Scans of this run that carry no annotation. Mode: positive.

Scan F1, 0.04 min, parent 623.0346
289.939|6.1% 331.952|9.3% 351.959|8.0% 393.968|17.6% 413.974|13.7% 415.971|12.9% 455.984|15.0% 457.981|5.4% 475.991|19.0% 477.987|30.4% 540.004|83.3% 541.009|9.1% 558.013|28.3% 623.028|100.0%

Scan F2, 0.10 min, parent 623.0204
289.948|7.0% 331.958|11.5% 351.969|8.9% 393.975|17.9% 413.979|13.2% 415.975|12.9% 455.991|17.2% 457.989|6.5% 476.000|22.6% 477.991|41.6% 478.998|6.1% 540.012|100.0% 541.008|11.7% 558.021|33.1%

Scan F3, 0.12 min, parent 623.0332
289.938|5.9% 331.952|12.3% 351.956|8.9% 393.967|24.0% 413.972|12.5% 415.968|13.3% 455.982|16.8% 457.980|7.0% 475.989|21.7% 477.984|39.0% 478.981|5.2% 540.000|100.0% 541.001|12.4% 558.011|34.4%

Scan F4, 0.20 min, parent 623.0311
289.943|6.1% 331.954|10.0% 351.960|7.4% 393.970|21.6% 413.977|14.2% 415.974|13.4% 455.987|18.0% 457.984|6.7% 475.993|22.0% 477.989|37.5% 540.006|97.9% 541.009|11.6% 558.016|31.1% 623.031|100.0%

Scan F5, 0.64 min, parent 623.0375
289.941|5.9% 331.954|10.5% 351.960|7.2% 393.971|19.6% 413.977|12.5% 415.972|13.7% 455.988|17.7% 457.983|5.9% 475.994|21.1% 477.990|34.4% 540.006|97.2% 541.010|10.9% 558.015|31.3% 623.031|100.0%

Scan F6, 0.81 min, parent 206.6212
110.068|100.0% 111.071|27.0% 130.047|24.4% 130.091|5.2% 150.075|5.0% 155.093|5.8% 156.077|11.1% 175.094|10.6% 175.118|6.7% 176.082|5.0% 176.116|10.3% 184.952|5.3% 189.074|4.9% 203.936|5.0%

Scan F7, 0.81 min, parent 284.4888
110.031|13.0% 110.079|100.0% 156.057|24.4% 156.090|53.1% 169.106|13.5% 186.130|18.6% 207.132|27.4% 211.099|30.0% 211.132|52.1% 228.153|17.6% 229.162|13.0% 235.133|52.3% 236.131|13.0% 253.145|15.6%

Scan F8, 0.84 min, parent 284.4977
110.075|74.3% 111.076|10.4% 129.104|12.7% 156.081|83.3% 157.083|11.6% 185.105|15.6% 186.125|10.2% 207.133|23.0% 211.125|100.0% 228.155|42.5% 235.126|71.9% 236.127|9.0% 249.146|8.1% 253.135|22.2%

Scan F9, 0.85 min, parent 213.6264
110.043|10.2% 110.072|100.0% 110.098|18.2% 111.077|12.9% 129.103|6.8% 156.084|38.5% 162.106|7.4% 167.092|5.7% 185.100|6.8% 191.131|6.9% 195.097|5.6% 197.109|5.9% 207.132|13.5% 211.122|8.7%

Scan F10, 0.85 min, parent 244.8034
102.060|26.3% 110.075|97.3% 112.089|26.7% 116.075|37.9% 129.106|100.0% 130.107|27.1% 158.102|29.5% 167.093|19.1% 175.125|81.9% 186.147|20.9% 187.115|23.9% 226.144|22.9% 232.151|23.5% 232.173|19.6%

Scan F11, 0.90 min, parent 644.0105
158.963|23.7% 177.061|71.2% 191.077|62.9% 192.080|8.8% 200.040|13.2% 207.051|13.0% 226.951|100.0% 242.926|18.8% 245.047|7.2% 313.037|24.3% 327.051|13.0% 362.925|14.2% 430.911|12.2% 644.011|31.8%

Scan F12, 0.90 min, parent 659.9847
158.965|22.6% 177.061|55.8% 191.077|100.0% 192.076|8.1% 200.042|15.3% 207.049|13.1% 226.949|83.4% 242.926|17.6% 313.035|24.2% 327.050|32.4% 347.144|11.4% 362.927|14.0% 399.120|8.5% 413.135|10.3%

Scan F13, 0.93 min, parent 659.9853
158.964|40.0% 177.060|44.1% 191.077|64.1% 192.081|12.3% 200.040|25.1% 200.952|10.9% 207.050|10.2% 226.952|100.0% 242.923|10.7% 313.035|13.4% 327.051|16.9% 362.925|18.3% 456.145|9.8% 506.201|8.1%

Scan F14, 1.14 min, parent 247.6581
110.071|96.3% 115.087|7.7% 129.101|10.4% 130.051|10.9% 148.061|21.1% 156.076|10.7% 166.061|17.7% 176.118|29.4% 183.150|25.2% 221.140|29.5% 229.155|37.4% 231.124|100.0% 232.125|15.9% 235.118|29.0%

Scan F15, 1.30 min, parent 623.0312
289.944|5.8% 331.955|10.4% 351.959|7.7% 393.969|20.4% 413.977|14.0% 415.972|13.6% 455.988|16.8% 457.983|6.0% 475.993|22.3% 477.989|37.6% 540.006|100.0% 541.009|9.0% 558.016|35.7% 623.032|99.3%

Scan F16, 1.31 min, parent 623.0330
289.944|7.2% 331.954|13.8% 351.960|9.4% 393.972|24.8% 413.976|13.3% 415.972|15.5% 455.987|20.9% 457.985|7.0% 475.994|24.2% 477.990|39.1% 540.006|99.6% 541.011|12.5% 558.017|36.8% 623.033|100.0%

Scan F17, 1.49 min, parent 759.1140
121.065|38.0% 136.061|18.4% 138.089|8.4% 140.073|4.6% 147.080|4.0% 203.053|6.1% 283.075|4.3% 318.103|4.9% 388.139|4.7% 478.008|5.5% 622.031|100.0% 623.035|13.8% 628.425|3.9% 644.003|5.2%

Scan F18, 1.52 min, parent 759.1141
121.064|30.2% 133.104|3.1% 136.063|12.1% 138.089|9.6% 622.030|100.0% 623.024|10.6% 644.013|3.2%

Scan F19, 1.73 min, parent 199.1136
95.062|3.4% 110.071|100.0% 111.076|6.6% 138.067|3.8% 153.958|3.8% 154.073|6.3% 156.081|4.2% 166.060|7.5% 169.133|5.7% 175.119|4.2% 178.131|7.1% 181.107|5.3% 197.091|4.5% 197.126|5.0%

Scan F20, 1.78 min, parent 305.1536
110.073|4.2% 112.085|3.4% 129.102|3.9% 136.075|16.1% 173.129|4.2% 185.094|10.1% 201.123|7.9% 202.120|3.8% 203.102|9.6% 209.103|13.7% 227.114|100.0% 228.116|10.2% 244.141|64.1% 245.143|11.8%

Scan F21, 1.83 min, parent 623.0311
289.943|5.7% 331.952|10.6% 351.959|8.2% 393.969|19.6% 413.976|11.5% 415.971|12.6% 455.986|19.2% 457.981|6.7% 475.992|19.1% 477.988|32.9% 540.005|96.0% 541.009|11.6% 558.015|33.7% 623.031|100.0%

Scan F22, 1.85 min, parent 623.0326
289.942|5.8% 331.954|9.0% 351.961|6.2% 393.969|21.1% 413.977|14.8% 415.972|14.0% 455.986|20.7% 457.982|6.2% 475.993|20.8% 477.989|36.9% 540.005|92.3% 541.009|12.0% 558.016|32.9% 623.031|100.0%

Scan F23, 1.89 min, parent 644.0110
143.122|16.1% 155.082|27.5% 171.082|11.3% 186.087|16.2% 271.144|12.9% 299.137|14.7% 390.164|36.9% 456.222|65.3% 457.226|20.7% 470.180|24.3% 473.244|15.7% 487.218|100.0% 488.211|20.5% 644.012|31.0%

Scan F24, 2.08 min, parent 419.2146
127.090|15.9% 129.103|12.4% 155.080|22.6% 187.111|100.0% 197.104|42.4% 204.098|10.9% 228.138|12.9% 241.138|14.9% 244.135|11.5% 263.110|15.4% 268.139|11.7% 327.171|10.9% 384.207|36.1% 385.209|11.2%

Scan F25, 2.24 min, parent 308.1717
102.058|3.7% 110.072|7.0% 120.080|6.0% 125.072|9.7% 127.087|6.2% 136.077|5.4% 155.082|49.5% 156.086|9.3% 166.096|4.4% 167.120|20.9% 175.118|4.8% 195.113|100.0% 196.117|9.2% 308.171|16.2%

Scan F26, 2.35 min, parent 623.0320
269.936|5.3% 331.952|9.5% 351.961|6.2% 393.971|20.2% 413.977|13.7% 415.972|15.2% 455.987|17.8% 457.983|6.5% 475.994|21.4% 477.990|39.5% 540.005|100.0% 541.009|11.0% 558.017|31.4% 623.033|95.3%

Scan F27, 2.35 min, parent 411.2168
127.086|16.7% 129.102|9.8% 155.082|15.6% 171.079|8.6% 187.108|100.0% 188.107|8.8% 219.133|9.8% 228.131|13.9% 237.133|6.5% 244.134|13.8% 283.190|8.0% 294.156|9.0% 311.183|24.3% 368.207|26.7%

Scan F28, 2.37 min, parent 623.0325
289.944|6.5% 331.954|12.5% 351.960|7.9% 393.969|23.5% 413.976|14.9% 415.971|14.6% 455.987|22.9% 457.983|6.5% 475.993|25.2% 477.989|43.3% 540.006|100.0% 541.007|11.5% 558.016|35.5% 623.032|94.8%

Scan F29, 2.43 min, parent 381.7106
119.050|10.2% 129.102|21.8% 136.076|100.0% 137.078|5.9% 147.044|7.6% 181.096|14.0% 215.138|35.7% 239.115|11.0% 239.150|19.0% 240.134|18.4% 257.121|4.3% 292.128|7.6% 343.233|4.3% 367.207|6.2%

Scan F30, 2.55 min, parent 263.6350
110.071|100.0% 111.076|7.0% 120.080|3.8% 143.117|10.6% 156.076|3.9% 166.061|11.7% 181.107|7.6% 209.103|19.4% 223.153|5.9% 227.114|74.0% 228.118|9.0% 234.127|6.3% 244.161|4.8% 251.150|8.5%

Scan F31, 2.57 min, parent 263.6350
110.072|100.0% 111.072|6.2% 120.080|4.9% 141.065|6.3% 143.117|6.2% 156.075|5.1% 166.062|11.2% 181.106|8.1% 209.102|12.0% 227.113|72.3% 228.117|12.0% 244.163|8.6% 245.138|5.3% 251.147|8.7%

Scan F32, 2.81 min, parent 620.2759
289.943|5.7% 331.954|7.6% 351.960|7.3% 353.954|4.9% 393.970|22.2% 413.976|14.1% 415.974|12.3% 455.988|18.3% 457.985|6.1% 475.993|16.7% 477.990|34.9% 540.006|100.0% 541.010|9.8% 558.016|32.1%

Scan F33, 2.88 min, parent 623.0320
289.944|6.1% 331.954|13.7% 351.961|9.7% 393.972|24.6% 413.978|13.6% 415.973|14.4% 455.988|18.7% 475.994|24.6% 477.990|40.2% 478.992|5.8% 540.007|100.0% 541.009|12.5% 558.018|36.5% 623.034|90.2%

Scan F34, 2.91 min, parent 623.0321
289.945|7.6% 331.955|11.7% 351.962|7.5% 393.972|18.8% 413.978|15.9% 415.974|15.2% 455.987|17.4% 457.983|6.4% 475.995|22.6% 477.990|40.2% 540.006|94.6% 541.010|12.5% 558.018|33.8% 623.032|100.0%

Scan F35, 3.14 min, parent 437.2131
110.072|45.7% 120.082|12.7% 130.096|8.8% 136.077|11.5% 143.084|15.7% 155.081|17.3% 156.079|100.0% 157.083|11.0% 175.085|8.2% 185.095|9.3% 187.108|7.7% 203.103|16.9% 244.128|13.8% 267.076|8.3%

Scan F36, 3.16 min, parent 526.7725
110.074|17.3% 166.052|8.5% 203.104|100.0% 204.106|7.6% 223.156|50.2% 227.122|8.8% 244.132|7.8% 251.149|25.7% 341.220|21.9% 361.192|12.8% 379.208|11.2% 385.204|8.3% 396.238|9.0% 526.774|7.4%

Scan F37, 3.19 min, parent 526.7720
110.073|18.5% 129.099|4.6% 155.123|4.8% 178.136|8.2% 203.102|100.0% 204.105|6.3% 223.155|36.8% 240.139|7.8% 244.129|6.0% 244.165|5.2% 251.149|19.9% 270.197|6.9% 341.217|7.7% 361.200|5.3%

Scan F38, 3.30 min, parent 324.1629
110.071|6.4% 112.086|3.5% 115.087|3.9% 129.103|4.0% 183.150|6.6% 200.149|12.0% 213.087|6.5% 229.154|7.1% 231.122|5.3% 254.123|4.6% 255.108|5.9% 271.153|4.4% 272.134|100.0% 273.138|15.8%

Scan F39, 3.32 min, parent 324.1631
110.072|4.8% 174.134|3.4% 178.089|4.0% 183.123|4.4% 183.148|8.5% 200.149|12.4% 213.087|8.7% 227.113|3.2% 229.152|7.6% 231.123|3.6% 255.108|5.2% 271.148|8.0% 272.134|100.0% 273.137|13.2%

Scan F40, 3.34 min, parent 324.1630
112.087|4.3% 178.091|4.5% 183.124|3.6% 183.149|8.1% 200.150|8.8% 210.090|4.6% 213.087|9.2% 227.113|3.5% 229.155|7.9% 255.111|4.9% 271.152|6.7% 272.136|100.0% 273.137|13.7% 292.165|3.4%

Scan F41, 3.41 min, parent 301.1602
120.080|5.0% 175.087|4.8% 200.108|3.8% 217.133|23.5% 244.143|5.3% 245.128|100.0% 287.149|9.9%

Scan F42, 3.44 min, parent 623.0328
289.943|7.1% 331.954|10.3% 351.962|9.3% 393.971|16.1% 413.978|13.0% 415.973|12.3% 455.987|18.9% 470.224|7.1% 475.995|19.9% 477.989|35.9% 540.006|100.0% 541.010|10.9% 558.018|33.1% 623.032|98.2%

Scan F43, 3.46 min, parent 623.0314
289.943|6.7% 331.956|10.4% 351.961|8.1% 393.971|20.4% 413.976|12.3% 415.973|14.1% 455.989|18.8% 470.224|8.5% 475.995|17.7% 477.991|35.3% 540.006|90.9% 541.005|11.7% 558.016|34.5% 623.033|100.0%

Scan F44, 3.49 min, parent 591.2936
110.071|15.1% 157.096|12.3% 185.092|24.5% 223.155|42.9% 224.158|6.6% 235.094|25.7% 251.150|22.3% 314.134|7.1% 332.145|100.0% 333.148|17.9% 361.197|14.4% 379.209|7.8% 424.716|9.3% 591.297|27.5%

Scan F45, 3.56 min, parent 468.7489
127.086|39.0% 129.101|16.8% 155.081|46.9% 169.132|7.1% 171.075|7.1% 197.102|9.2% 203.102|100.0% 204.106|10.5% 214.129|7.9% 226.155|9.9% 242.113|30.4% 260.124|47.2% 436.254|9.7% 453.253|15.1%

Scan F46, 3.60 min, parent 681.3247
171.077|27.6% 177.102|62.1% 187.108|30.2% 205.092|26.9% 214.128|24.3% 242.114|62.3% 386.202|24.6% 416.195|100.0% 416.697|34.4% 446.202|28.7% 454.229|32.7% 497.222|33.0% 590.277|56.2% 681.327|28.0%

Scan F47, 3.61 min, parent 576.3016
110.071|6.4% 155.092|5.7% 217.118|43.0% 235.118|15.6% 266.124|22.1% 314.170|100.0% 315.171|17.5% 363.176|23.9% 405.720|6.1% 419.719|10.4% 420.221|5.5% 500.236|8.3% 573.313|12.2% 576.301|10.3%

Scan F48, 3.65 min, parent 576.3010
183.149|9.4% 217.119|50.3% 235.119|15.1% 244.129|8.5% 266.125|19.8% 279.134|11.2% 299.208|8.7% 314.171|100.0% 315.173|18.6% 363.177|23.9% 419.719|9.9% 500.237|7.5% 573.311|12.7% 576.299|9.7%

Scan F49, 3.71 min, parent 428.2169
110.072|25.9% 183.148|22.0% 217.118|67.6% 235.119|28.8% 266.124|27.5% 269.106|76.0% 296.160|25.3% 302.145|36.6% 314.170|25.7% 324.655|38.3% 363.177|40.2% 380.171|100.0% 380.673|34.1% 397.165|56.2%

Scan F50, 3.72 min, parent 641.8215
217.118|36.3% 235.119|6.7% 269.107|18.6% 314.171|100.0% 315.173|16.9% 363.177|10.1% 380.172|15.1% 380.673|5.6% 397.165|13.7% 485.241|7.8% 485.741|5.1% 573.314|7.9% 631.277|4.7% 641.823|14.5%

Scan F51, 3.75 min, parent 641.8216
217.123|32.0% 235.126|5.3% 269.109|15.6% 314.173|100.0% 315.177|16.0% 363.183|8.6% 380.171|15.0% 380.673|5.8% 397.169|12.6% 485.239|8.4% 533.766|4.2% 573.314|8.8% 631.281|4.7% 641.821|15.6%

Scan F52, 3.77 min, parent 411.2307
116.071|6.6% 120.081|3.2% 129.102|4.1% 136.076|3.9% 171.149|7.1% 185.164|8.2% 187.106|3.3% 203.102|9.0% 213.123|100.0% 214.127|10.3% 227.112|9.4% 244.135|5.9% 357.224|3.1%

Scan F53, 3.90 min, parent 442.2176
102.058|23.2% 110.075|52.8% 116.074|36.0% 129.106|26.0% 140.075|31.8% 185.097|25.4% 199.076|23.1% 203.107|100.0% 217.087|63.1% 227.072|27.5% 231.102|25.8% 235.126|39.4% 245.082|70.7% 253.135|37.0%

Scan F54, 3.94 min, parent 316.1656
112.087|3.1% 183.124|6.7% 200.151|10.6% 213.087|11.1% 227.114|5.5% 229.155|9.9% 255.109|7.8% 272.136|100.0% 273.138|12.4%

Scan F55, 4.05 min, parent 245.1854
120.080|11.1% 141.065|26.4% 169.096|5.2% 170.059|4.0% 197.093|100.0% 198.095|11.3%

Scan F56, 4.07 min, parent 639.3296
171.076|13.9% 183.149|14.0% 258.144|11.2% 314.170|18.7% 353.217|14.9% 381.214|9.2% 411.727|22.9% 496.762|100.0% 497.264|55.4% 497.766|16.0% 555.289|22.0% 612.310|42.8% 613.314|13.2% 639.332|9.4%

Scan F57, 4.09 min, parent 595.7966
120.079|40.7% 143.080|21.5% 145.095|25.6% 163.106|28.6% 171.074|100.0% 177.099|83.6% 244.125|28.1% 270.141|20.2% 272.120|68.0% 432.238|93.1% 433.242|20.5% 484.751|22.7% 493.756|98.3% 494.257|50.6%

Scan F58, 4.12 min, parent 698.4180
171.110|9.3% 183.146|34.8% 211.140|48.6% 215.135|8.4% 217.115|67.8% 268.161|23.7% 294.175|19.2% 312.186|100.0% 313.189|16.8% 318.160|42.7% 383.222|16.1% 482.288|22.6% 528.293|47.0% 529.295|13.2%

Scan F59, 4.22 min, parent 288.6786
110.072|72.6% 111.074|4.1% 116.071|32.0% 138.067|5.0% 178.134|37.4% 179.137|3.6% 183.149|4.3% 206.129|8.2% 223.155|100.0% 224.158|13.2% 234.124|3.9% 251.150|62.3% 252.154|9.7%

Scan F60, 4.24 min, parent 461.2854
110.071|53.9% 120.081|3.8% 129.102|4.7% 138.066|4.9% 178.133|32.5% 179.137|3.6% 183.149|10.1% 206.128|7.7% 211.143|5.4% 223.154|100.0% 224.157|11.0% 251.149|53.7% 252.153|6.3% 330.190|5.3%

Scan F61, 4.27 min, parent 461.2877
110.071|61.9% 138.067|5.2% 178.133|34.9% 179.137|3.4% 183.148|9.7% 206.128|11.0% 211.143|5.3% 223.154|100.0% 224.157|11.5% 234.122|3.2% 251.149|55.1% 252.152|7.1% 330.190|6.9%

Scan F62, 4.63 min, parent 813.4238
183.148|29.7% 211.143|42.4% 217.116|59.7% 244.126|26.0% 286.137|13.4% 294.178|23.8% 312.187|100.0% 313.191|17.7% 318.161|52.2% 383.188|14.5% 528.299|85.0% 529.301|21.8% 597.322|44.9% 598.324|14.7%

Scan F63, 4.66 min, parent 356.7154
120.079|12.1% 141.100|15.9% 153.100|15.4% 180.074|14.5% 181.095|19.3% 183.123|25.8% 197.100|13.4% 212.147|12.5% 217.131|15.6% 223.117|31.4% 229.153|82.4% 240.143|100.0% 300.167|12.1% 337.196|18.3%

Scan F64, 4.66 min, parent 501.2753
127.085|8.1% 136.074|35.6% 155.079|19.0% 169.131|24.3% 181.094|16.6% 197.126|19.3% 215.135|60.4% 226.115|8.5% 229.151|100.0% 230.109|21.7% 249.156|15.2% 272.156|16.3% 292.124|18.5% 421.165|9.2%

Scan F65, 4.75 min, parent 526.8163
155.082|4.4% 169.135|4.0% 183.150|3.8% 229.155|100.0% 230.159|12.1% 313.693|6.4% 342.205|3.9% 376.219|4.5% 398.747|5.0% 410.253|3.4% 441.766|11.7% 442.267|5.2% 523.337|4.9% 526.820|5.3%

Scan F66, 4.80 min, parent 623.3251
116.070|8.7% 120.079|4.6% 136.074|18.1% 217.131|100.0% 218.134|15.6% 235.141|23.5% 245.126|79.8% 246.129|13.3% 261.122|5.5% 263.136|42.2% 264.140|7.5% 360.189|43.2% 361.193|9.8% 540.002|5.9%

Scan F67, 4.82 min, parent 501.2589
136.077|11.7% 155.084|17.4% 173.129|9.9% 183.148|19.9% 213.087|23.3% 215.139|7.8% 217.135|9.7% 229.153|15.9% 230.114|100.0% 231.116|11.6% 252.135|11.0% 261.122|14.1% 337.224|29.2% 365.219|14.9%

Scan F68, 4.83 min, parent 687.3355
167.073|3.6% 212.096|16.3% 217.073|16.4% 229.147|100.0% 230.151|12.8% 288.109|9.0% 309.134|3.8% 343.193|4.1% 440.235|30.2% 441.235|8.2% 534.198|10.3% 535.239|4.6% 619.254|5.7% 647.277|6.9%

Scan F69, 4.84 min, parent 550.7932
136.076|14.7% 155.082|10.4% 183.149|11.8% 213.087|14.3% 217.134|12.1% 230.115|100.0% 231.118|12.3% 235.146|16.6% 245.128|9.8% 252.137|9.5% 263.141|8.7% 337.223|31.3% 365.222|22.9% 399.203|6.2%

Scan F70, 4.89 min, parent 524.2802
120.079|13.7% 171.149|70.6% 172.149|11.9% 199.140|33.8% 229.147|15.5% 235.134|16.4% 245.108|34.6% 263.130|32.8% 376.668|33.1% 377.170|18.6% 425.192|100.0% 425.691|38.4% 426.198|14.9% 508.221|20.8%

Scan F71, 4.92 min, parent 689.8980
209.093|6.2% 212.103|10.6% 217.082|12.5% 229.154|100.0% 230.113|7.1% 230.157|14.6% 280.165|9.6% 326.173|6.2% 393.248|7.0% 440.251|15.4% 534.221|7.4% 686.377|13.8% 687.377|8.9% 689.899|7.9%

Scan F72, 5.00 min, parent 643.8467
166.052|25.1% 199.106|17.1% 211.143|15.7% 227.102|38.9% 229.154|22.2% 244.128|100.0% 245.127|24.0% 279.137|17.0% 342.180|14.9% 344.180|54.3% 455.263|19.6% 505.228|16.8% 583.322|42.7% 584.324|18.2%

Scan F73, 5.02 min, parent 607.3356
136.075|7.5% 183.149|7.9% 185.165|9.9% 213.087|11.1% 213.160|11.5% 217.134|6.7% 230.114|100.0% 231.118|10.8% 245.129|5.5% 252.135|5.4% 337.224|20.5% 365.219|18.2% 399.203|4.9% 594.327|7.7%

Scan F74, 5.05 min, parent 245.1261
98.058|4.0% 103.053|5.1% 120.076|40.6% 121.084|6.6% 148.074|5.6% 153.065|13.5% 154.072|100.0% 155.078|9.0% 172.111|29.8% 173.114|6.3% 200.110|3.3% 217.131|18.4% 218.134|3.2% 245.126|26.4%

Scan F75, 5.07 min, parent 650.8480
173.125|12.6% 183.145|6.9% 201.119|33.2% 213.082|10.0% 230.109|100.0% 231.112|11.2% 245.121|6.0% 252.131|5.8% 300.186|23.5% 301.188|5.1% 337.216|21.8% 365.212|20.3% 594.315|11.8% 609.331|7.7%

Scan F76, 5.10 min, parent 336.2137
120.078|100.0% 126.053|17.5% 132.100|15.1% 167.115|19.0% 169.135|16.4% 171.147|64.4% 195.110|49.4% 197.123|16.1% 199.142|60.3% 217.132|53.6% 245.127|22.4% 279.171|13.9% 294.179|18.0% 296.192|18.1%

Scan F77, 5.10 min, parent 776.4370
230.108|14.0% 245.109|100.0% 246.108|11.7% 331.157|9.8% 395.261|7.2% 583.306|22.9% 584.310|10.3% 626.326|8.4% 626.398|7.2% 707.394|10.3% 725.394|19.4% 725.460|20.8% 726.400|9.3% 726.454|7.6%

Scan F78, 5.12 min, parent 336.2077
120.080|100.0% 121.085|9.2% 126.055|17.2% 132.101|12.0% 167.117|15.3% 171.147|47.4% 195.113|40.6% 197.129|11.8% 199.144|38.1% 217.133|40.3% 245.130|16.3% 279.173|9.4% 294.180|13.8% 296.197|13.9%

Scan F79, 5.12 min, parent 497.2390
116.071|30.1% 136.075|18.6% 183.076|11.5% 183.149|69.7% 211.143|10.4% 230.076|12.0% 233.130|14.0% 247.102|10.2% 266.113|87.6% 267.116|17.3% 351.203|100.0% 352.204|23.6% 358.134|19.7% 379.197|12.6%

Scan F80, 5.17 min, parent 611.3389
169.136|9.7% 171.150|15.1% 197.132|19.3% 199.147|33.2% 227.104|19.4% 245.116|100.0% 246.122|14.1% 296.204|22.8% 342.187|14.8% 344.187|27.1% 395.264|10.0% 455.273|14.6% 583.326|28.9% 584.318|10.8%

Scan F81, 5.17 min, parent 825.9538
227.097|20.4% 230.107|11.7% 296.191|7.8% 331.154|13.2% 344.176|100.0% 345.180|16.8% 395.260|8.3% 583.314|29.6% 584.316|10.3% 626.343|18.3% 707.400|27.0% 708.401|16.0% 725.413|78.4% 726.419|28.2%

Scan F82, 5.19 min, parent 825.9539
227.095|20.3% 230.105|17.3% 296.188|8.3% 331.147|12.9% 344.171|100.0% 345.174|18.2% 395.249|10.6% 583.311|32.3% 584.311|12.0% 626.336|19.0% 707.395|23.7% 708.389|12.7% 725.401|65.3% 726.403|25.5%

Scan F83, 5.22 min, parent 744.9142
169.132|45.9% 197.127|11.8% 229.153|100.0% 230.154|12.6% 338.133|32.1% 409.206|34.1% 410.213|8.7% 437.201|58.1% 438.205|12.9% 550.272|16.7% 607.293|7.2% 624.872|9.5% 625.358|9.9% 686.397|9.3%

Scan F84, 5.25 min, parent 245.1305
98.060|18.7% 103.056|7.5% 120.082|80.7% 121.085|8.4% 153.069|10.5% 154.075|100.0% 155.078|9.8% 172.113|19.5% 217.134|10.6% 245.127|14.3%

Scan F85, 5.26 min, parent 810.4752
263.144|13.9% 360.198|100.0% 361.201|22.8% 362.205|3.0% 459.270|4.2% 638.361|4.2%

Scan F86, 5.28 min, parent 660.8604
169.133|13.8% 197.127|29.7% 199.107|27.4% 227.105|60.6% 229.115|21.0% 245.110|12.9% 245.125|13.7% 296.194|36.9% 344.177|100.0% 345.181|14.7% 395.266|18.1% 455.269|18.1% 583.236|14.9% 583.313|27.8%

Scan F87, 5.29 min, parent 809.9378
245.093|3.0% 263.115|11.5% 263.141|14.4% 264.142|3.1% 360.190|100.0% 361.194|23.2% 362.201|3.7% 459.219|3.3% 459.260|4.4% 638.351|3.4%

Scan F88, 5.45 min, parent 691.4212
183.144|12.9% 199.101|30.3% 211.135|13.9% 215.132|22.6% 227.095|56.4% 229.111|18.3% 245.120|19.1% 342.169|29.5% 344.170|100.0% 345.172|21.0% 455.250|31.8% 472.276|17.2% 583.302|85.9% 584.306|32.7%

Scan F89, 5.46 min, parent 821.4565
169.136|49.5% 197.132|11.7% 215.143|100.0% 272.167|36.6% 338.141|40.2% 367.241|11.5% 385.253|34.9% 409.217|48.5% 437.212|96.2% 438.215|21.2% 550.301|41.3% 551.305|12.6% 581.379|23.5% 607.324|29.5%

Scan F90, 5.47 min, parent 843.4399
169.135|10.6% 215.147|17.3% 245.128|15.3% 437.219|15.8% 438.225|11.5% 504.299|17.9% 603.375|95.9% 604.375|33.1% 744.390|100.0% 745.328|18.4% 745.396|38.0%

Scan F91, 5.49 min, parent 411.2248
127.091|10.1% 155.083|21.2% 167.087|21.2% 169.136|100.0% 195.080|30.8% 197.132|48.5% 213.093|26.0% 215.144|87.5% 241.088|23.8% 272.167|29.4% 310.221|13.6% 338.142|26.3% 367.243|45.2% 409.216|15.5%

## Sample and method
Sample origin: Staphylococcus aureus
Mass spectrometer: maXis
This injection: strain: JE2; treatment: monoculture; method: C18 reversed phase, maXis Q-TOF, ESI positive; medium: BHI with XAD16; setting: anaerobic; extract: methanol-water (4:1); material: culture XAD16 extract
Dataset: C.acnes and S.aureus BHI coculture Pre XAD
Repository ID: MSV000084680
